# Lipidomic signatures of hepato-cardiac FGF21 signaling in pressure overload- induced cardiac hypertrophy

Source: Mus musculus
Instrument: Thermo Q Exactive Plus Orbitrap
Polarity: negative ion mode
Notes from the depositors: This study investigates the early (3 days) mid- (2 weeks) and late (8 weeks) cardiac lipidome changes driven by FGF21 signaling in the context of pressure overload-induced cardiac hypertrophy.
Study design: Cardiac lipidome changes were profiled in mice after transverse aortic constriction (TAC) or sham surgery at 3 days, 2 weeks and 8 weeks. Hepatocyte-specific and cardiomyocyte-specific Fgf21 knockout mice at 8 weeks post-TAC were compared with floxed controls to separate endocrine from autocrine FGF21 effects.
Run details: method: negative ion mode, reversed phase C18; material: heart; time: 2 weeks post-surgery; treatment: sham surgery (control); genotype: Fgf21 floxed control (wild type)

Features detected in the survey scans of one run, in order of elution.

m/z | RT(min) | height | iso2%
529.0309 | 9.74 | 8.6e4 | -
389.0063 | 9.74 | 7.9e4 | -
897.4594 | 9.74 | 7.8e4 | -
222.8839 | 9.74 | 7.2e4 | -
509.0246 | 9.74 | 6.6e4 | -
707.0538 | 9.74 | 6.4e4 | -
838.5970 | 9.75 | 1.6e5 | -
726.5472 | 9.75 | 1.4e5 | -
851.5641 | 9.75 | 7.6e4 | -
298.9963 | 9.75 | 7.4e4 | -
195.0064 | 9.75 | 6.9e4 | -
221.0037 | 9.75 | 6.4e4 | -
164.9957 | 9.77 | 7.4e4 | -
770.5582 | 9.78 | 8.5e4 | -
792.5776 | 9.79 | 1.2e5 | -
379.0206 | 9.79 | 7.2e4 | -
589.0321 | 9.79 | 6.7e4 | -
847.5829 | 9.80 | 9.9e4 | -
839.6002 | 9.80 | 8.9e4 | -
417.0374 | 9.80 | 7.3e4 | -
583.0400 | 9.80 | 7.1e4 | -
331.0030 | 9.80 | 6.6e4 | -
767.5435 | 9.81 | 3.5e5 | -
159.8926 | 9.81 | 8.1e4 | -
479.0340 | 9.81 | 7.9e4 | -
429.0371 | 9.81 | 7.9e4 | -
784.5506 | 9.81 | 7.9e4 | -
353.0048 | 9.81 | 7.0e4 | -
323.0138 | 9.82 | 1.4e5 | -
821.5680 | 9.82 | 7.9e4 | -
511.0401 | 9.82 | 7.7e4 | -
230.9878 | 9.82 | 6.9e4 | -
625.0501 | 9.82 | 6.7e4 | -
431.0331 | 9.82 | 6.6e4 | -
204.9396 | 9.83 | 1.1e5 | -
437.0235 | 9.83 | 8.9e4 | -
435.0279 | 9.83 | 6.4e4 | -
778.5406 | 9.84 | 3.3e5 | -
898.5812 | 9.84 | 1.6e5 | -
746.5142 | 9.84 | 9.7e4 | -
507.0285 | 9.84 | 6.7e4 | -
413.0061 | 9.84 | 6.5e4 | -
820.5642 | 9.85 | 1.5e5 | -
305.0233 | 9.85 | 1.1e5 | -
152.9957 | 9.85 | 1.1e5 | -
771.5629 | 9.85 | 9.7e4 | -
212.9970 | 9.85 | 9.1e4 | -
198.9409 | 9.85 | 7.3e4 | -
597.0188 | 9.85 | 7.2e4 | -
281.0057 | 9.85 | 7.1e4 | -
762.5092 | 9.85 | 6.7e4 | -
255.0261 | 9.85 | 6.4e4 | -
980.5240 | 9.86 | 2.6e5 | -
944.5701 | 9.86 | 2.2e5 | 26
771.5762 | 9.86 | 2.1e5 | -
162.8922 | 9.86 | 1.6e5 | -
319.0027 | 9.86 | 1.3e5 | -
383.0155 | 9.86 | 1.1e5 | -
160.8915 | 9.86 | 9.4e4 | -
726.5350 | 9.86 | 8.8e4 | -
176.9970 | 9.86 | 8.1e4 | -
201.9400 | 9.86 | 7.8e4 | -
597.0555 | 9.86 | 7.0e4 | -
164.8943 | 9.86 | 6.4e4 | -
173.9251 | 9.87 | 1.4e5 | -
351.0091 | 9.87 | 1.4e5 | -
337.0299 | 9.87 | 1.1e5 | -
229.0089 | 9.87 | 1.1e5 | -
245.0041 | 9.87 | 7.8e4 | -
853.6443 | 9.87 | 6.9e4 | -
433.0485 | 9.87 | 6.8e4 | -
435.0080 | 9.87 | 6.6e4 | -
381.0000 | 9.87 | 6.4e4 | -
156.8936 | 9.88 | 9.0e4 | -
561.0372 | 9.88 | 9.0e4 | -
531.0271 | 9.88 | 8.7e4 | -
451.0028 | 9.88 | 7.0e4 | -
220.9838 | 9.88 | 6.7e4 | -
718.5311 | 9.89 | 3.1e5 | -
307.0024 | 9.89 | 7.3e4 | -
238.9945 | 9.89 | 7.0e4 | -
367.0206 | 9.89 | 6.9e4 | -
535.0221 | 9.89 | 6.7e4 | -
453.0185 | 9.89 | 6.7e4 | -
409.0312 | 9.89 | 6.4e4 | -
218.9880 | 9.90 | 1.3e5 | -
200.9972 | 9.90 | 1.2e5 | -
405.0173 | 9.90 | 1.2e5 | -
353.0247 | 9.90 | 1.1e5 | -
447.0278 | 9.90 | 9.8e4 | -
197.0022 | 9.90 | 9.4e4 | -
212.9972 | 9.90 | 8.7e4 | -
267.0065 | 9.90 | 8.5e4 | -
162.9976 | 9.90 | 8.3e4 | -
800.5611 | 9.90 | 7.8e4 | -
501.0365 | 9.90 | 7.5e4 | -
401.0425 | 9.90 | 6.3e4 | -
291.0074 | 9.91 | 1.5e5 | -
273.0169 | 9.91 | 1.2e5 | -
202.9929 | 9.91 | 1.1e5 | -
369.0360 | 9.91 | 8.1e4 | -
391.0025 | 9.91 | 8.0e4 | -
577.0322 | 9.91 | 7.6e4 | -
467.0340 | 9.91 | 6.6e4 | -
206.9720 | 9.91 | 6.4e4 | -
858.6152 | 9.92 | 3.2e5 | -
978.5236 | 9.92 | 2.4e5 | -
226.9944 | 9.92 | 1.3e5 | -
373.0110 | 9.92 | 1.3e5 | -
469.0296 | 9.92 | 1.2e5 | -
192.9885 | 9.92 | 9.8e4 | -
363.0095 | 9.92 | 8.0e4 | -
517.0313 | 9.92 | 7.2e4 | -
249.0156 | 9.92 | 7.1e4 | -
266.9900 | 9.92 | 6.7e4 | -
816.4509 | 9.92 | 6.5e4 | -
519.0270 | 9.94 | 8.7e4 | -
265.0107 | 9.94 | 8.6e4 | -
236.9953 | 9.94 | 6.7e4 | -
865.4527 | 9.94 | 1.3e5 | -
214.9931 | 9.94 | 9.5e4 | -
754.5399 | 9.94 | 7.3e4 | -
274.9960 | 9.94 | 6.9e4 | -
187.1060 | 9.94 | 6.4e4 | -
220.8868 | 9.95 | 1.9e5 | -
340.8601 | 9.95 | 1.0e5 | -
401.0060 | 9.95 | 8.8e4 | -
343.8536 | 9.95 | 8.5e4 | -
217.0087 | 9.95 | 6.4e4 | -
341.8580 | 9.97 | 1.6e5 | -
152.9957 | 9.97 | 1.1e5 | -
794.5722 | 9.97 | 1.1e5 | -
186.9978 | 9.97 | 1.1e5 | -
333.0187 | 9.97 | 1.0e5 | -
187.9772 | 9.97 | 1.0e5 | -
385.0315 | 9.97 | 7.7e4 | -
154.9913 | 9.97 | 7.6e4 | -
205.0086 | 9.97 | 7.5e4 | -
411.0102 | 9.97 | 6.9e4 | -
515.0519 | 9.97 | 6.8e4 | -
483.0456 | 9.97 | 6.7e4 | -
335.0142 | 9.97 | 6.3e4 | -
786.5452 | 9.97 | 6.3e4 | -
241.0103 | 9.98 | 1.4e5 | -
209.0036 | 9.98 | 1.1e5 | -
223.0194 | 9.98 | 8.1e4 | -
397.0309 | 9.98 | 8.0e4 | -
230.9882 | 9.98 | 7.5e4 | -
182.9864 | 9.98 | 6.8e4 | -
565.0125 | 9.98 | 6.4e4 | -
342.8558 | 9.99 | 2.4e5 | -
449.0238 | 9.99 | 8.0e4 | -
301.0119 | 9.99 | 6.5e4 | -
385.0116 | 10.01 | 7.5e4 | -
814.5617 | 10.01 | 6.4e4 | -
417.0175 | 10.02 | 6.5e4 | -
415.0215 | 10.03 | 1.1e5 | -
693.0386 | 10.03 | 7.1e4 | -
1041.5388 | 10.03 | 7.1e4 | -
358.9959 | 10.03 | 6.4e4 | -
608.5269 | 10.04 | 1.0e5 | -
321.0182 | 10.04 | 8.3e4 | -
215.0130 | 10.04 | 7.9e4 | -
905.4405 | 10.06 | 8.5e4 | -
895.6180 | 10.08 | 1.5e5 | -
421.0123 | 10.08 | 7.3e4 | -
533.0425 | 10.08 | 6.8e4 | -
245.0042 | 10.09 | 8.6e4 | -
317.0066 | 10.09 | 6.8e4 | -
403.0215 | 10.09 | 6.4e4 | -
212.9973 | 10.10 | 1.1e5 | -
523.0227 | 10.10 | 7.6e4 | -
791.6198 | 10.13 | 2.1e5 | -
752.5528 | 10.13 | 6.5e4 | -
625.0318 | 10.13 | 6.5e4 | -
763.5697 | 10.14 | 1.9e5 | -
910.4316 | 10.14 | 8.9e4 | -
204.9886 | 10.14 | 8.4e4 | -
579.0281 | 10.14 | 7.9e4 | -
477.0379 | 10.14 | 7.7e4 | -
541.0312 | 10.14 | 6.9e4 | -
780.5558 | 10.14 | 6.8e4 | -
535.0224 | 10.14 | 6.5e4 | -
815.6293 | 10.15 | 1.9e5 | -
712.5297 | 10.15 | 9.1e4 | -
909.4320 | 10.15 | 7.9e4 | -
445.0122 | 10.15 | 7.8e4 | -
555.0291 | 10.15 | 7.4e4 | -
545.0259 | 10.16 | 8.3e4 | -
413.0260 | 10.16 | 8.1e4 | -
677.0265 | 10.16 | 7.0e4 | -
573.0375 | 10.16 | 6.6e4 | -
669.0397 | 10.16 | 6.3e4 | -
557.0437 | 10.16 | 6.3e4 | -
523.0402 | 10.16 | 6.3e4 | -
399.0099 | 10.17 | 8.6e4 | -
481.0131 | 10.17 | 6.8e4 | -
475.0222 | 10.17 | 6.3e4 | -
771.5551 | 10.18 | 9.0e4 | -
202.9964 | 10.18 | 7.0e4 | -
